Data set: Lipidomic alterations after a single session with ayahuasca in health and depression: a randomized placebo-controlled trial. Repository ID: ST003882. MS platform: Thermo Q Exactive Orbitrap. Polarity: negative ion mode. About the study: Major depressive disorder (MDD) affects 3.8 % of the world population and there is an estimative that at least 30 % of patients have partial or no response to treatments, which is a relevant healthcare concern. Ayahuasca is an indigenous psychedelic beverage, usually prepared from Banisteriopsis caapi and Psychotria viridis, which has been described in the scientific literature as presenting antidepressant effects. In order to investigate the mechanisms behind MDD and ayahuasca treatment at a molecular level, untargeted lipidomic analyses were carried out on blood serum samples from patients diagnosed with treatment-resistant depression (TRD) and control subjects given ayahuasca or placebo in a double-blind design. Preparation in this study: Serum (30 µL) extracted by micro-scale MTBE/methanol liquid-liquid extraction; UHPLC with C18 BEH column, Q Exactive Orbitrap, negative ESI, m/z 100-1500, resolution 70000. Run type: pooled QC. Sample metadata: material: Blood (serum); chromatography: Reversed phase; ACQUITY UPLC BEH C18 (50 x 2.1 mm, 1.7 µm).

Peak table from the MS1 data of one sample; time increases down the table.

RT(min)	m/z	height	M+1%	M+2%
13.59	461.2388	1.6e5	-	-
13.59	188.0103	1.4e5	-	-
13.59	128.0353	9.5e4	-	-
13.60	531.3164	2.6e5	-	-
13.60	327.1808	2.4e5	-	-
13.60	534.9853	2.1e5	-	-
13.60	489.2699	1.9e5	-	-
13.60	213.1135	1.8e5	-	-
13.60	508.3566	1.8e5	-	-
13.60	245.1029	1.7e5	-	-
13.60	417.2494	1.6e5	-	-
13.60	447.2240	1.5e5	-	-
13.60	411.1789	1.5e5	-	-
13.60	273.0983	1.4e5	-	-
13.61	433.2444	2.1e5	-	-
13.61	141.0614	1.8e5	-	-
13.61	449.0976	1.7e5	-	-
13.61	401.1813	1.3e5	-	-
13.62	375.2025	2.5e5	-	-
13.62	503.2863	2.5e5	-	-
13.62	401.2176	1.8e5	-	-
13.62	343.1760	1.5e5	-	-
13.62	315.1809	1.5e5	-	-
13.62	287.1865	1.5e5	-	-
13.62	779.9933	1.3e5	-	-
13.62	517.2651	1.3e5	-	-
13.62	255.1236	1.2e5	-	-
13.62	343.1397	1.2e5	-	-
13.62	355.1764	1.1e5	-	-
13.64	136.8630	3.8e5	-	-
13.65	379.0547	1.4e5	-	-
13.65	212.1290	1.4e5	-	-
13.65	296.0657	1.3e5	-	-
13.65	700.9798	1.2e5	-	-
13.65	467.2874	1.1e5	-	-
13.65	285.1345	1.1e5	-	-
13.65	139.0764	1.0e5	-	-
13.66	473.2389	1.4e5	-	-
13.66	327.1449	1.4e5	-	-
13.67	141.0110	3.3e5	-	-
13.67	125.9001	3.2e5	-	-
13.67	131.0712	1.7e5	-	-
13.67	141.0245	1.4e5	-	-
13.67	230.0279	1.1e5	-	-
13.67	197.1182	1.0e5	-	-
13.67	188.9719	9.5e4	-	-
13.68	359.0834	1.2e5	-	-
13.68	317.1967	1.2e5	-	-
13.68	301.2020	1.0e5	-	-
13.68	214.1531	8.5e4	-	-
13.70	204.9932	1.9e5	-	-
13.70	127.8972	1.6e5	-	-
13.70	189.0071	1.4e5	-	-
13.70	223.0283	8.6e4	-	-
13.71	224.0230	1.2e5	-	-
13.71	176.9809	1.1e5	-	-
13.71	122.0247	9.5e4	-	-
13.71	201.1496	8.6e4	-	-
13.71	361.1867	8.4e4	-	-
13.71	428.9150	7.6e4	-	-
13.72	141.0113	3.2e5	-	-
13.72	173.0817	2.7e5	-	-
13.72	329.0163	9.7e4	-	-
13.72	540.3212	9.1e4	-	-
13.72	325.2383	8.0e4	-	-
13.72	311.2591	7.6e4	-	-
13.73	174.0017	2.9e5	-	-
13.73	171.0274	1.7e5	-	-
13.73	213.0153	1.2e5	-	-
13.75	247.0136	2.2e5	-	-
13.75	516.9225	1.7e5	-	-
13.75	146.9828	8.2e4	-	-
13.76	200.9451	4.5e5	-	-
13.76	352.9172	3.7e5	-	-
13.76	358.9343	3.3e5	-	-
13.76	434.9197	3.0e5	-	-
13.76	440.9373	1.4e5	-	-
13.76	260.9538	1.2e5	-	-
13.76	256.9458	8.4e4	-	-
13.76	341.2333	8.2e4	-	-
13.77	282.9481	1.8e5	-	-
13.77	103.0400	9.6e4	-	-
13.77	191.1076	7.7e4	-	-
13.77	303.1447	7.6e4	-	-
13.80	178.9631	3.2e5	-	-
13.80	148.9700	2.6e5	-	-
13.80	197.9630	2.2e5	-	-
13.82	125.9000	1.7e5	-	-
13.82	255.1238	9.1e4	-	-
13.83	225.7958	1.2e5	-	-
13.84	283.1552	7.3e4	-	-
13.86	371.1706	8.7e4	-	-
13.86	167.8775	7.2e4	-	-
13.87	227.0297	8.4e4	-	-
13.92	285.1344	8.1e4	-	-
